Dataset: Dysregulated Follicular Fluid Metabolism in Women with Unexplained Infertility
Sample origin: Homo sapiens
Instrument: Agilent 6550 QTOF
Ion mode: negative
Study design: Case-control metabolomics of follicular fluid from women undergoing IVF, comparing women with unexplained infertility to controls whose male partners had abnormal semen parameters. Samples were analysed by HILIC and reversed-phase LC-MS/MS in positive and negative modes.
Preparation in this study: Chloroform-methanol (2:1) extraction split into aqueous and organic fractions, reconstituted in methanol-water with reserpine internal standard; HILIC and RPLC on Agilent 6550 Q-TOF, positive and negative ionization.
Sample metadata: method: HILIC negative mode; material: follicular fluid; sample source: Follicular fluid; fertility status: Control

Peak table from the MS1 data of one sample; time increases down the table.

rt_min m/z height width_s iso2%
1.03 671.2571 3.4e5 15 32
1.03 747.5159 6.9e4 13 31
1.03 746.5080 3.0e4 21 -
1.03 223.0221 5.3e3 17 -
1.11 643.2327 4.9e5 13 33
1.23 792.5206 5.8e5 16 67
1.23 822.5525 1.1e5 16 13
1.23 742.5270 7.4e4 11 -
1.23 805.5636 6.2e4 11 -
1.23 744.5397 2.4e4 16 -
1.23 768.5310 2.4e4 16 -
1.23 778.5375 1.7e4 16 -
1.23 357.2722 8.3e3 11 -
1.23 411.3750 7.2e3 16 -
1.23 780.5419 6.4e3 20 -
1.23 808.5410 3.4e3 35 -
1.23 860.5052 2.8e3 16 -
1.32 473.2736 6.4e4 17 -
1.32 279.2265 5.5e4 16 -
1.32 281.2419 5.4e4 16 -
1.32 255.2267 2.5e4 20 -
1.32 441.3856 2.3e4 13 -
1.32 179.0525 2.0e4 13 -
1.32 376.2110 1.8e4 13 -
1.32 283.2569 1.1e4 20 -
1.32 439.3700 1.1e4 13 -
1.32 611.5132 1.0e4 13 -
1.32 477.3584 1.0e4 13 -
1.32 303.2257 8.9e3 16 -
1.32 647.4870 7.0e3 13 37
1.32 555.4513 6.6e3 13 -
1.32 253.2105 5.9e3 13 -
1.32 475.3428 5.5e3 22 -
1.32 327.2251 5.5e3 13 -
1.32 734.5208 5.1e3 22 -
1.32 609.4980 5.0e3 17 -
1.32 635.5121 3.4e3 17 -
1.32 637.5266 3.0e3 25 -
1.32 645.4721 2.8e3 22 -
1.37 487.2957 3.0e4 40 30
